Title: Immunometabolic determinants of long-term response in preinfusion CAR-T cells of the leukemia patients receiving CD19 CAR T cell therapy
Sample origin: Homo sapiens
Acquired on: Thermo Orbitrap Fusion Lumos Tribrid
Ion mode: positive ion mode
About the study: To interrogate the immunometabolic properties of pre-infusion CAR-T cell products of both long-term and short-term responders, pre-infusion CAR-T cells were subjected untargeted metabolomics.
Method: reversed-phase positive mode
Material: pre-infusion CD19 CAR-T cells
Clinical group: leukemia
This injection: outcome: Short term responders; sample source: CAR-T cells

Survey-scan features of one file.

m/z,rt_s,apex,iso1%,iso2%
127.0866,754,9.4e5,7,-
173.1284,754,5.3e5,-,-
157.1335,754,1.6e5,-,-
113.1072,754,6.3e5,-,-
154.9903,755,1.0e6,4,-
130.9663,755,5.2e5,-,-
125.9862,755,8.8e5,-,-
182.9853,755,8.1e5,-,-
130.0079,755,4.3e5,-,-
145.0353,755,3.0e5,-,-
162.9981,755,2.6e5,-,-
111.9844,755,2.2e5,-,-
190.9932,755,2.0e5,-,-
123.0404,755,1.8e5,-,-
184.9857,757,2.0e5,-,-
169.9773,758,9.4e5,-,-
176.9720,758,4.7e5,-,-
167.0127,758,4.3e5,-,-
193.9892,758,2.0e5,-,-
199.9879,758,4.2e5,-,-
111.9683,759,1.5e5,-,-
125.9862,760,8.2e5,-,-
171.9929,760,5.4e5,-,-
151.0353,760,1.7e5,-,-
137.9874,761,6.1e5,-,-
130.0079,761,4.2e5,-,-
115.0865,763,3.7e5,-,-
143.0396,764,5.5e5,-,-
115.0865,765,3.7e5,-,-
143.9969,767,2.1e5,-,-
113.1073,768,5.0e5,-,-
130.0079,769,4.7e5,-,-
303.8840,770,2.3e5,-,-
128.9507,770,1.0e6,-,-
131.9742,770,1.8e5,-,-
156.9660,771,3.4e5,-,-
113.1073,772,5.4e5,-,-
125.9862,773,8.2e5,-,-
130.0079,773,5.6e5,-,-
115.0865,773,4.1e5,-,-
120.0236,773,3.3e5,-,-
113.1073,774,4.6e5,-,-
124.0393,777,3.4e5,-,-
141.9586,778,1.5e6,-,-
113.1073,779,4.9e5,-,-
115.0865,780,3.9e5,-,-
130.0079,781,5.7e5,-,-
113.0345,781,2.8e5,-,-
130.9664,781,8.1e5,-,-
126.0549,781,3.1e5,-,-
113.1072,783,5.3e5,-,-
114.0549,783,3.2e5,-,-
102.0130,783,2.2e5,-,-
115.0865,784,4.2e5,-,-
113.0345,784,2.9e5,-,-
130.0498,784,3.1e5,-,-
114.0549,785,3.2e5,-,-
111.0552,785,2.9e5,-,-
124.0393,786,3.7e5,-,-
116.0526,786,3.2e5,-,-
113.1073,787,5.1e5,10,-
137.1324,788,3.9e5,-,-
148.9771,788,2.6e5,-,-
130.9664,790,7.2e5,-,-
130.0079,790,6.1e5,-,-
236.9388,790,3.0e5,-,-
124.0393,791,4.1e5,-,-
114.0549,791,3.4e5,-,-
114.9714,792,3.9e5,-,-
139.0501,792,2.5e5,-,-
130.9664,793,7.1e5,-,-
120.0236,793,3.9e5,-,-
115.0865,793,4.0e5,-,-
178.2841,794,1.6e5,-,-
123.1168,794,1.5e5,-,-
125.0364,794,3.5e5,-,-
158.0029,795,1.2e6,-,-
113.1073,795,5.7e5,-,-
137.1324,795,4.3e5,-,-
127.0390,796,3.6e5,-,-
130.9664,797,6.5e5,-,-
463.1474,797,1.8e5,-,-
130.0498,798,3.9e5,-,-
130.9664,799,7.2e5,-,-
114.0549,799,3.8e5,-,-
126.0549,800,4.1e5,-,-
113.0345,802,4.0e5,-,-
126.0549,802,3.3e5,-,-
125.0363,803,4.0e5,-,-
167.0895,803,2.2e5,-,-
462.1467,804,4.7e5,-,-
172.9771,805,3.7e5,-,-
139.0501,806,2.6e5,-,-
130.0498,806,4.4e5,-,-
115.0865,806,4.3e5,-,-
113.0345,806,4.1e5,-,-
159.9647,806,1.6e5,-,-
186.9564,807,1.1e6,-,-
130.0079,807,6.5e5,-,-
167.9770,807,1.7e5,-,-
